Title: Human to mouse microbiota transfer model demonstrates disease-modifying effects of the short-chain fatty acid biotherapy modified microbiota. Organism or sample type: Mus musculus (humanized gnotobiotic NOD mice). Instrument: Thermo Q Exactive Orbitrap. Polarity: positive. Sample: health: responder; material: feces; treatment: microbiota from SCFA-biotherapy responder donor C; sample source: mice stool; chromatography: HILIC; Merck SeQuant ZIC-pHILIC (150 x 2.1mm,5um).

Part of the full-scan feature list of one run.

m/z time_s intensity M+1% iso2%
349.200 297 1.5e6 - -
333.206 297 1.4e6 - -
451.209 297 1.3e6 - -
556.300 297 1.2e6 - -
275.161 297 1.2e6 - -
368.218 297 1.2e6 - -
212.128 297 1.2e6 - -
276.123 297 1.2e6 - -
466.198 297 1.1e6 - -
257.175 297 1.1e6 - -
253.144 297 1.1e6 - -
376.232 297 1.1e6 - -
400.270 297 1.0e6 - -
421.166 297 1.0e6 - -
273.170 297 1.0e6 - -
239.165 297 1.0e6 - -
321.227 297 1.0e6 - -
379.212 298 4.3e6 - -
351.192 298 3.1e6 - -
446.277 298 2.8e6 - -
444.213 298 2.5e6 - -
416.171 298 2.2e6 - -
340.188 298 2.0e6 - -
605.340 298 1.9e6 - -
495.247 298 1.9e6 - -
137.096 298 1.8e6 - -
299.161 298 1.8e6 - -
456.213 298 1.7e6 - -
366.203 298 1.6e6 - -
367.187 298 1.6e6 - -
296.162 298 1.5e6 - -
339.193 298 1.5e6 - -
361.176 298 1.5e6 - -
509.262 298 1.4e6 - -
323.198 298 1.4e6 - -
579.304 298 1.4e6 - -
390.201 298 1.4e6 - -
255.160 298 1.4e6 - -
326.174 298 1.3e6 - -
353.208 298 1.3e6 - -
406.206 298 1.3e6 - -
245.139 298 1.3e6 - -
437.194 298 1.3e6 - -
288.181 298 1.2e6 - -
350.175 298 1.2e6 - -
381.203 298 1.1e6 - -
354.204 298 1.1e6 - -
389.171 299 2.3e6 - -
293.150 299 1.5e6 - -
335.125 299 1.5e6 - -
505.268 299 1.5e6 - -
396.214 299 1.3e6 - -
230.085 299 1.1e6 - -
191.085 299 1.1e6 - -
395.181 299 3.4e6 - -
380.265 299 2.6e6 - -
408.213 299 2.4e6 - -
507.283 299 1.8e6 - -
369.166 299 1.8e6 - -
244.202 299 1.4e6 - -
417.171 299 1.4e6 - -
434.187 299 1.2e6 - -
416.213 300 3.5e6 - -
222.113 300 2.3e6 - -
412.209 300 1.3e6 - -
420.166 300 1.2e6 - -
533.262 300 1.2e6 - -
361.198 300 1.1e6 - -
376.141 301 2.5e6 - -
438.224 301 1.2e6 - -
239.150 301 1.2e6 - -
394.295 301 1.1e6 - -
314.173 301 1.1e6 - -
506.280 302 5.5e6 - -
450.177 302 1.3e6 - -
432.166 302 1.3e6 - -
356.188 302 1.1e6 - -
249.126 302 1.0e6 - -
400.139 303 4.6e6 - -
325.139 303 2.5e6 - -
367.150 303 1.7e6 - -
245.150 303 1.4e6 - -
346.168 303 1.3e6 - -
397.178 303 1.1e6 - -
389.193 303 1.0e6 - -
277.176 304 3.4e6 - -
269.150 304 2.4e6 - -
394.198 304 1.8e6 - -
394.150 304 1.2e6 - -
383.218 304 1.2e6 - -
228.196 304 1.1e6 - -
306.148 305 2.8e6 - -
435.224 305 2.4e6 - -
352.176 305 1.4e6 - -
309.158 305 1.3e6 - -
346.188 305 1.3e6 - -
323.160 306 4.3e6 - -
448.221 306 3.2e6 - -
408.311 306 2.9e6 - -
336.143 306 2.6e6 - -
337.140 306 1.8e6 - -
350.156 306 1.8e6 - -
396.311 306 1.5e6 - -
358.199 306 1.2e6 - -
247.154 306 1.1e6 - -
435.181 306 1.0e6 - -
210.113 307 5.1e6 - -
217.156 307 1.3e6 - -
320.163 308 1.3e6 - -
455.297 309 1.5e6 - -
283.166 309 1.4e6 - -
429.373 309 1.2e6 - -
332.150 309 1.2e6 - -
433.332 309 1.1e6 - -
317.151 309 1.1e6 - -
378.173 309 1.0e6 - -
239.139 310 5.5e6 - -
244.097 310 1.3e6 - -
438.298 310 1.2e6 - -
232.155 310 1.2e6 - -
297.181 311 3.3e6 - -
377.267 311 1.7e6 - -
285.145 311 1.5e6 - -
217.108 311 1.1e6 - -
304.118 311 1.0e6 - -
316.119 311 1.0e6 - -
550.341 311 1.0e6 - -
269.175 312 4.5e6 - -
372.187 312 1.6e6 - -
304.212 312 1.1e6 - -
377.171 313 4.1e6 - -
283.129 313 1.7e6 - -
381.166 313 1.1e6 - -
306.191 313 1.0e6 - -
167.107 314 1.0e6 - -
327.154 315 2.8e6 - -
409.163 315 1.9e6 - -
423.178 315 1.4e6 - -
347.125 315 1.2e6 - -
373.141 315 1.1e6 - -
295.166 316 5.6e6 - -
270.134 316 2.0e6 - -
338.123 316 2.0e6 - -
273.087 317 1.7e6 - -
338.160 317 1.4e6 - -
315.156 317 1.1e6 - -
271.191 318 3.2e6 - -
133.101 319 2.2e6 - -
339.155 319 1.8e6 - -
301.177 319 1.7e6 - -
491.250 319 1.5e6 - -
277.119 319 1.3e6 - -
194.126 319 1.3e6 - -
258.080 319 1.1e6 - -
195.123 319 2.9e6 - -
459.382 319 2.5e6 - -
228.160 319 2.2e6 - -
241.118 319 2.1e6 - -
254.114 319 1.8e6 - -
310.274 319 1.2e6 - -
397.177 319 1.2e6 - -
247.174 320 1.3e6 - -
287.161 320 1.2e6 - -
468.254 321 1.8e6 - -
299.173 321 1.8e6 - -
284.125 322 1.6e6 - -
138.092 322 1.1e6 - -
165.055 322 1.0e6 - -
235.170 323 5.6e6 - -
223.170 323 3.3e6 - -
241.180 323 1.1e6 - -
476.411 324 1.3e6 - -
251.126 325 1.4e6 - -
424.366 325 1.3e6 - -
104.071 326 1.9e6 - -
236.173 326 1.2e6 - -
286.165 328 1.1e6 - -
423.363 329 3.5e6 - -
474.366 329 2.1e6 - -
254.184 329 1.6e6 - -
311.183 329 1.2e6 - -
455.352 329 5.0e6 - -
439.357 329 4.5e6 - -
471.348 329 3.4e6 36 -
475.377 329 1.7e6 - -
228.069 329 1.3e6 - -
443.380 329 1.3e6 - -
488.375 329 1.1e6 - -
509.404 329 1.1e6 - -
492.376 331 1.7e6 - -
492.407 339 1.1e6 - -
121.065 339 2.5e6 - -
437.342 341 1.3e6 - -
458.372 342 5.3e6 - -
453.235 342 3.7e6 - -
440.361 342 1.8e6 - -
460.386 342 1.0e6 - -
262.165 345 2.5e6 - -
351.168 346 1.3e6 - -
234.134 346 1.2e6 - -
424.307 349 1.1e6 - -
491.374 350 5.1e6 - -
508.402 350 2.7e6 - -
456.356 350 2.0e6 - -
265.097 350 1.6e6 - -
431.278 350 1.3e6 - -
624.447 350 1.2e6 - -
245.186 351 1.3e6 - -
325.155 351 1.2e6 - -
295.081 351 1.0e6 - -
416.171 352 2.3e6 38 -
348.144 352 1.6e6 - -
343.130 352 1.4e6 - -
332.113 352 1.2e6 - -
191.085 353 1.2e6 - -
290.102 353 1.1e6 - -
454.239 353 1.0e6 - -
306.134 354 2.5e6 - -
300.181 354 1.2e6 - -
265.155 355 1.2e6 - -
394.150 355 1.1e6 - -
144.102 356 1.7e6 - -
285.182 356 1.2e6 - -
253.071 357 4.8e6 18 -
125.036 357 3.0e6 - -
296.148 357 1.8e6 - -
239.150 357 1.1e6 - -
373.275 357 1.0e6 - -
364.139 358 2.5e6 - -
376.140 358 2.2e6 - -
362.123 358 2.1e6 - -
260.113 358 2.0e6 - -
274.108 358 1.8e6 - -
329.114 358 1.5e6 - -
257.081 358 1.3e6 - -
171.066 358 1.2e6 - -
167.107 358 1.2e6 - -
324.143 359 3.8e6 - -
241.071 359 2.9e6 - -
210.077 359 2.3e6 - -
273.124 359 1.9e6 - -
148.097 359 1.7e6 - -
204.124 359 1.6e6 - -
319.166 359 1.6e6 - -
305.150 359 1.6e6 - -
276.123 359 1.3e6 - -
306.097 359 1.2e6 - -
244.202 359 1.1e6 - -
352.175 359 1.1e6 - -
291.134 359 1.1e6 - -
231.134 360 3.8e6 - -
296.113 360 2.9e6 - -
338.123 360 2.3e6 - -
294.133 360 2.2e6 - -
228.087 360 2.1e6 - -
319.128 360 1.7e6 - -
266.139 360 1.6e6 - -
239.103 360 1.5e6 - -
345.145 360 1.3e6 - -
302.103 360 1.1e6 - -
346.129 360 1.1e6 - -
245.139 360 1.1e6 - -
301.140 360 1.0e6 - -
348.109 360 1.0e6 - -
255.086 360 5.1e6 - -
273.075 360 4.1e6 - -
231.171 360 3.4e6 - -
380.134 360 3.2e6 23 -
222.077 360 3.0e6 - -
229.155 360 2.6e6 - -
379.212 360 2.6e6 - -
198.077 360 2.4e6 - -
308.149 360 2.4e6 - -
316.139 360 2.2e6 - -
334.128 360 2.1e6 - -
350.123 360 2.1e6 - -
291.193 360 1.9e6 - -
152.071 360 1.8e6 - -
293.113 360 1.8e6 - -
262.107 360 1.8e6 - -
216.087 360 1.6e6 - -
264.087 360 1.6e6 - -
317.114 360 1.5e6 - -
362.254 360 1.4e6 - -
300.144 360 1.4e6 - -
276.087 360 1.4e6 - -
258.080 360 1.4e6 - -
166.087 360 1.4e6 - -
144.066 360 1.3e6 - -
203.092 360 1.2e6 - -
331.130 360 1.1e6 - -
398.145 360 1.1e6 - -
402.155 360 1.1e6 - -
375.155 360 1.0e6 - -
240.124 361 4.8e6 - -
256.118 361 4.1e6 - -
425.192 361 4.1e6 - -
351.155 361 3.8e6 - -
222.113 361 3.3e6 - -
322.127 361 3.3e6 - -
279.135 361 3.2e6 - -
188.129 361 3.1e6 - -
280.117 361 2.6e6 - -
278.102 361 1.9e6 - -
286.128 361 1.8e6 - -
242.114 361 1.7e6 - -
230.085 361 1.6e6 - -
186.113 361 1.5e6 - -
639.324 361 1.5e6 - -
242.139 361 1.3e6 - -
381.166 361 1.2e6 - -
450.177 361 1.2e6 - -
368.170 361 1.2e6 - -
333.144 361 1.2e6 - -
408.166 361 1.2e6 - -
300.108 361 1.0e6 - -
258.134 362 3.5e6 - -
336.143 362 3.5e6 - -
266.102 362 3.4e6 - -
355.187 362 2.8e6 - -
542.272 362 2.5e6 - -
269.113 362 2.2e6 - -
228.123 362 2.1e6 - -
201.076 362 2.1e6 - -
130.087 362 2.1e6 - -
282.097 362 2.0e6 - -
369.167 362 1.8e6 - -
274.129 362 1.8e6 - -
206.084 362 1.8e6 - -
252.123 362 1.8e6 - -
251.103 362 1.7e6 - -
271.129 362 1.7e6 - -
307.129 362 1.5e6 - -
250.108 362 1.5e6 - -
217.156 362 1.4e6 - -
111.044 362 1.4e6 - -
208.097 362 1.4e6 - -
335.126 362 1.4e6 - -
370.150 362 1.4e6 - -
361.140 362 1.3e6 - -
355.151 362 1.3e6 - -
380.172 362 1.3e6 - -
246.098 362 1.2e6 - -
309.207 362 1.2e6 - -
310.165 362 1.1e6 - -
324.107 362 1.1e6 - -
249.125 362 1.0e6 - -
254.150 363 5.6e6 - -
238.071 363 5.4e6 16 -
310.129 363 4.6e6 - -
232.119 363 2.4e6 - -
284.112 363 2.2e6 - -
366.153 363 2.1e6 - -
308.112 363 2.1e6 - -
198.113 363 1.7e6 - -
325.092 363 1.7e6 - -
338.139 363 1.5e6 - -
263.103 363 1.5e6 - -
194.082 363 1.5e6 - -
368.134 363 1.4e6 - -
146.060 363 1.4e6 - -
338.160 363 1.3e6 - -
378.119 363 1.2e6 - -
383.182 363 1.1e6 - -
138.055 363 1.0e6 - -
212.128 363 1.0e6 - -
226.108 364 3.8e6 - -
214.108 364 3.0e6 - -
298.128 364 2.7e6 - -
240.087 364 2.5e6 - -
282.133 364 2.4e6 - -
340.138 364 2.1e6 - -
229.181 364 1.8e6 - -
253.118 364 1.8e6 - -
264.123 364 1.7e6 - -
192.087 364 1.2e6 - -
199.061 364 1.0e6 - -
342.154 365 3.3e6 - -
238.108 365 2.8e6 - -
216.124 365 2.6e6 - -
224.092 365 2.4e6 - -
320.112 365 2.0e6 - -
354.154 365 1.7e6 - -
303.135 365 1.7e6 - -
379.151 365 1.5e6 - -
353.142 365 1.3e6 - -
284.149 365 1.3e6 - -
301.119 365 1.3e6 - -
350.158 365 1.2e6 - -
396.129 365 1.1e6 - -
276.145 365 1.1e6 - -
292.117 366 2.5e6 - -
236.092 366 2.3e6 - -
295.129 366 1.8e6 - -
246.134 366 1.5e6 - -
262.129 366 1.4e6 - -
304.118 366 1.3e6 - -
373.234 366 1.1e6 - -
116.071 366 1.1e6 - -
183.066 366 1.1e6 - -
